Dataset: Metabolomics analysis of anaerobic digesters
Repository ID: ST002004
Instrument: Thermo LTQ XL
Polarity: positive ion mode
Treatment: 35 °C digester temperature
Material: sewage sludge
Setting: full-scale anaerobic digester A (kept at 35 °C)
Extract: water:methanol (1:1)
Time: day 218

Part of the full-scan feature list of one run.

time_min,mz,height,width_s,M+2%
15.30,256.955,1.1e4,31,-
15.30,356.940,7.9e3,7,-
15.30,261.131,7.6e3,9,-
15.31,165.109,3.1e5,9,-
15.31,98.965,9.2e3,35,-
15.31,330.897,8.0e3,9,-
15.33,118.086,1.4e4,7,-
15.36,496.956,1.0e4,9,-
15.36,143.994,9.4e3,8,-
15.36,212.086,9.1e3,45,-
15.36,200.063,8.6e3,8,-
15.37,200.009,1.0e4,12,-
15.39,279.159,2.3e4,28,-
15.39,114.091,1.8e4,12,-
15.39,210.116,1.6e4,4,-
15.40,168.122,1.4e4,21,-
15.40,104.992,1.1e4,33,-
15.40,259.060,1.1e4,20,-
15.40,102.034,1.1e4,6,-
15.40,507.329,9.6e3,6,-
15.42,178.125,2.8e4,23,-
15.42,146.094,2.1e4,10,-
15.42,164.140,1.5e4,13,-
15.42,158.000,1.3e4,4,-
15.42,79.990,1.1e4,15,-
15.42,164.124,1.1e4,9,-
15.42,225.002,7.9e3,8,-
15.43,287.116,9.6e4,9,-
15.43,164.107,7.1e4,8,-
15.43,278.955,2.7e4,54,-
15.43,146.093,2.5e4,19,-
15.45,320.978,1.2e4,21,-
15.45,157.975,9.2e3,11,-
15.45,219.012,7.7e3,7,-
15.45,135.101,7.5e3,9,-
15.46,183.047,3.0e4,11,-
15.46,158.984,2.2e4,15,-
15.46,164.099,1.8e4,33,-
15.46,82.026,8.1e3,12,-
15.48,74.096,1.7e5,25,-
15.48,98.975,3.7e4,4,-
15.48,99.091,1.1e4,46,-
15.48,139.986,7.5e3,7,-
15.49,200.996,1.2e4,37,-
15.51,256.945,1.2e4,14,-
15.51,303.068,9.2e3,18,-
15.52,164.106,6.7e4,4,-
15.52,164.126,9.1e3,14,-
15.52,228.493,8.5e3,13,-
15.54,158.012,2.4e5,10,-
15.54,101.071,6.8e4,40,-
15.54,200.033,8.5e3,6,-
15.55,200.019,2.9e4,7,-
15.56,114.091,2.2e4,8,-
15.56,256.947,1.7e4,15,-
15.56,158.985,1.7e4,40,-
15.56,256.953,1.3e4,5,-
15.56,207.159,1.2e4,71,-
15.56,222.152,1.1e4,30,-
15.56,162.989,1.0e4,11,-
15.56,221.021,7.7e3,10,-
15.58,326.068,1.7e4,20,-
15.59,200.032,1.4e4,15,-
15.59,143.994,1.2e4,14,-
15.59,141.113,8.5e3,10,-
15.61,277.477,1.7e4,9,-
15.62,165.113,3.1e5,5,-
15.62,213.934,1.5e4,29,-
15.64,130.159,3.1e5,28,-
15.64,165.109,2.6e5,7,-
15.64,158.012,2.2e5,10,-
15.64,222.026,1.3e4,17,-
15.65,178.125,2.8e4,24,-
15.65,155.154,9.4e3,23,-
15.65,223.010,9.4e3,30,-
15.67,151.096,2.0e4,10,-
15.67,200.008,1.0e4,11,-
15.67,228.001,9.4e3,9,-
15.67,139.987,9.4e3,12,-
15.68,222.005,2.8e4,52,-
15.68,240.015,1.1e4,36,-
15.68,321.957,9.5e3,9,-
15.70,158.996,3.7e5,6,-
15.70,200.018,4.0e4,8,-
15.70,326.065,1.4e4,11,-
15.71,74.096,1.9e5,5,-
15.71,192.141,6.0e4,69,-
15.71,98.975,3.4e4,9,-
15.71,302.305,1.8e4,10,-
15.71,243.287,1.4e4,24,-
15.71,268.102,1.3e4,21,-
15.71,354.907,1.2e4,21,-
15.71,297.965,1.0e4,11,-
15.71,259.060,9.7e3,6,-
15.73,358.368,9.3e3,9,-
15.74,60.057,1.1e4,9,-
15.77,277.478,2.0e4,3,-
15.77,168.122,1.1e4,22,-
15.77,90.525,9.8e3,25,-
15.77,195.122,9.2e3,6,-
